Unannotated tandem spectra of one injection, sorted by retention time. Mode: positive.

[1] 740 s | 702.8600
productMz <- c(90.9767, 158.9642, 226.9517, 227.9551, 294.9380, 362.9267, 430.9131)
height <- c(362, 486, 1000, 50, 54, 199, 57)

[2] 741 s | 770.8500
productMz <- c(90.9766, 158.9641, 226.9516, 227.9548, 294.9391, 362.9263, 430.9143)
height <- c(315, 464, 1000, 34, 34, 223, 125)

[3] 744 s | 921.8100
productMz <- c(90.9768, 158.9637, 226.9512, 584.4758, 585.4792, 921.8100)
height <- c(34, 50, 62, 1000, 319, 778)

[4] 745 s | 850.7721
productMz <- c(90.9767, 158.9640, 175.8322, 223.9081, 226.9514, 323.9712, 513.4382, 514.4409, 541.4719, 542.4719, 569.4981, 850.7725)
height <- c(54, 38, 22, 23, 46, 24, 259, 45, 177, 36, 41, 1000)

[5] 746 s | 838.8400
productMz <- c(87.0442, 90.9767, 158.9642, 226.9516, 227.9546, 294.9384, 362.9265, 430.9143)
height <- c(44, 287, 414, 1000, 50, 55, 227, 179)

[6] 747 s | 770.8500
productMz <- c(90.9767, 158.9642, 226.9517, 227.9552, 294.9380, 362.9266, 430.9136)
height <- c(361, 513, 1000, 43, 35, 232, 96)

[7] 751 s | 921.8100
productMz <- c(90.9767, 158.9639, 226.9520, 584.4764, 585.4803, 921.8116)
height <- c(60, 56, 96, 1000, 433, 934)

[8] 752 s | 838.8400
productMz <- c(87.0442, 90.9767, 158.9642, 226.9518, 227.9556, 294.9391, 362.9265, 430.9137)
height <- c(32, 266, 418, 1000, 36, 55, 265, 223)

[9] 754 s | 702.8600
productMz <- c(87.0441, 90.9767, 158.9643, 226.9518, 227.9551, 294.9388, 362.9267, 430.9141)
height <- c(31, 392, 479, 1000, 34, 49, 196, 49)

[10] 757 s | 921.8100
productMz <- c(90.9768, 158.9645, 226.9522, 584.4758, 585.4801, 921.8100)
height <- c(60, 35, 83, 1000, 333, 775)

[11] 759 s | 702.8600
productMz <- c(87.0442, 90.9767, 158.9642, 226.9517, 227.9554, 294.9380, 362.9263, 430.9141)
height <- c(41, 360, 464, 1000, 32, 42, 192, 56)

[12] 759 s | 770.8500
productMz <- c(90.9767, 158.9642, 226.9517, 227.9551, 294.9391, 362.9265, 430.9134)
height <- c(345, 474, 1000, 43, 43, 252, 101)

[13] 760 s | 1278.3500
productMz <- c(90.9767, 91.0574, 149.0452, 167.0555, 221.0853, 225.0430, 226.9517, 239.0950, 240.0960, 241.0933, 285.0098, 299.0612, 300.0618, 301.0600, 355.0706, 356.0706, 357.0681, 359.0288, 360.0301, 361.0266, 429.0887, 447.3473)
height <- c(125, 824, 179, 571, 194, 554, 279, 783, 210, 158, 233, 1000, 400, 224, 523, 246, 189, 421, 197, 164, 198, 143)

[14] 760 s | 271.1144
productMz <- c(90.9765, 124.0869, 135.0029, 148.0870, 148.1404, 149.0710, 162.9978, 189.1134, 215.8801, 225.1105, 230.1401, 230.9865, 231.1232, 254.2474, 271.1151)
height <- c(39, 42, 543, 39, 22, 19, 163, 44, 17, 31, 505, 21, 207, 86, 1000)

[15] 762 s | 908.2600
productMz <- c(90.9765, 91.0574, 158.9641, 167.0551, 225.0430, 226.9519, 239.0945, 240.0949, 285.0088, 299.0612, 300.0619, 355.0703, 356.0710, 357.0694, 359.0288, 360.0283, 361.0262, 362.9275, 429.0892, 430.0885, 430.9128, 431.0865)
height <- c(424, 1000, 480, 464, 377, 936, 641, 209, 260, 468, 246, 536, 401, 344, 540, 388, 383, 226, 278, 305, 198, 227)

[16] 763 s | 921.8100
productMz <- c(90.9769, 158.9643, 226.9518, 584.4761, 585.4799, 921.8107)
height <- c(98, 90, 84, 1000, 352, 838)

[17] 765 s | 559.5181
productMz <- c(90.9768, 135.0028, 158.9643, 215.1656, 218.9204, 226.9499, 357.1450, 414.4418, 493.3067, 519.2618, 559.5179)
height <- c(18, 15, 14, 8, 8, 13, 9, 9, 8, 262, 1000)

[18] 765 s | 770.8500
productMz <- c(90.9767, 158.9643, 226.9518, 227.9562, 294.9388, 362.9269, 430.9130)
height <- c(379, 500, 1000, 43, 38, 209, 111)

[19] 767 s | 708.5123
productMz <- c(90.9767, 158.9641, 226.9518, 327.0776, 383.1412, 384.1453, 439.2039, 440.2067, 495.2662, 496.2697, 551.3292, 552.3317, 607.3920, 608.3951, 663.4536, 664.4576)
height <- c(35, 40, 40, 118, 283, 77, 510, 191, 1000, 427, 450, 208, 483, 276, 338, 255)

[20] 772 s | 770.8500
productMz <- c(90.9767, 158.9643, 226.9518, 227.9552, 294.9376, 362.9265, 430.9139)
height <- c(338, 496, 1000, 46, 49, 217, 109)

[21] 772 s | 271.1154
productMz <- c(90.9768, 124.0865, 135.0029, 136.0061, 148.0867, 162.9978, 182.8748, 182.8954, 225.1089, 230.1405, 231.1244, 254.2477, 271.1150)
height <- c(29, 26, 493, 38, 81, 107, 16, 21, 32, 508, 218, 81, 1000)

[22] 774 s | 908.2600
productMz <- c(90.9770, 91.0576, 149.0452, 158.9644, 167.0556, 225.0432, 226.9520, 239.0950, 240.0951, 285.0091, 299.0619, 300.0606, 301.0598, 355.0702, 356.0710, 357.0691, 359.0286, 360.0286, 361.0281, 429.0891, 430.0904, 431.0870)
height <- c(290, 1000, 202, 370, 560, 409, 742, 490, 165, 249, 497, 211, 263, 421, 275, 213, 560, 238, 293, 268, 191, 207)

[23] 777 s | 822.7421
productMz <- c(90.9769, 106.1388, 157.9313, 158.9648, 226.9525, 307.8954, 324.1128, 328.9486, 336.7147, 406.9581, 485.4071, 486.4098, 822.7428)
height <- c(124, 31, 24, 60, 55, 25, 26, 28, 29, 33, 464, 126, 1000)

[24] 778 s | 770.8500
productMz <- c(90.9767, 158.9643, 226.9518, 227.9552, 294.9391, 362.9264, 430.9135)
height <- c(316, 493, 1000, 46, 47, 202, 105)

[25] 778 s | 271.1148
productMz <- c(90.9768, 124.0871, 135.0028, 136.0068, 148.0870, 149.0710, 162.9981, 189.1136, 225.1102, 230.1405, 231.1229, 254.2482, 271.1152)
height <- c(41, 39, 668, 25, 45, 32, 130, 39, 28, 526, 157, 101, 1000)

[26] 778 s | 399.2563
productMz <- c(83.0857, 98.9844, 100.0757, 101.0961, 133.0857, 143.0105, 156.1384, 162.9986, 199.0734, 226.8792, 299.1609, 311.2952)
height <- c(348, 138, 118, 504, 77, 101, 128, 88, 1000, 79, 457, 100)

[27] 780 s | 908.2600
productMz <- c(90.9766, 91.0575, 149.0451, 158.9645, 167.0556, 225.0430, 226.9516, 239.0953, 240.0952, 285.0086, 299.0614, 300.0616, 301.0594, 355.0699, 356.0705, 357.0692, 359.0290, 360.0291, 361.0270, 429.0886, 430.0885, 431.0898)
height <- c(293, 1000, 216, 466, 573, 423, 759, 579, 214, 368, 551, 250, 265, 463, 337, 296, 623, 406, 428, 181, 189, 308)

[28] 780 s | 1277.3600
productMz <- c(90.9769, 91.0575, 149.0449, 167.0555, 221.0845, 225.0429, 226.9508, 239.0949, 240.0969, 281.0511, 285.0092, 286.0107, 299.0612, 300.0618, 344.9764, 355.0704, 356.0690, 357.0682, 359.0288, 360.0318, 373.0801, 429.0897)
height <- c(101, 761, 212, 632, 165, 555, 209, 822, 161, 108, 268, 99, 1000, 294, 112, 641, 232, 95, 428, 215, 121, 162)

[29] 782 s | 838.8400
productMz <- c(90.9767, 158.9642, 226.9518, 227.9549, 294.9387, 362.9266, 430.9137)
height <- c(287, 440, 1000, 52, 62, 295, 189)

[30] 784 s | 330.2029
productMz <- c(83.0605, 90.9767, 124.0869, 125.0709, 125.0906, 148.0869, 165.1136, 166.0975, 166.1166, 207.1241, 208.1273, 230.1401)
height <- c(93, 36, 805, 47, 58, 158, 739, 214, 75, 1000, 154, 64)

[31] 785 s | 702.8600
productMz <- c(90.9767, 158.9642, 220.9345, 226.9517, 227.9547, 294.9381, 362.9267, 430.9135)
height <- c(309, 391, 41, 1000, 47, 62, 229, 56)

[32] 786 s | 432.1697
productMz <- c(84.9600, 90.9767, 176.9389, 204.9340, 214.9170, 220.9351, 222.9439, 232.9283, 250.9388, 252.0304, 266.9098, 268.0620, 269.0631, 293.0577, 309.0883, 334.0844, 350.1172, 391.1435, 392.1422, 432.1688)
height <- c(153, 77, 46, 100, 156, 35, 33, 1000, 604, 50, 35, 470, 83, 205, 79, 73, 176, 214, 42, 387)

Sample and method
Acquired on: Q Exactive
This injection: run type: blank; method: positive mode
Dataset: Marine DOM Hawaii K-Bay Survey
MassIVE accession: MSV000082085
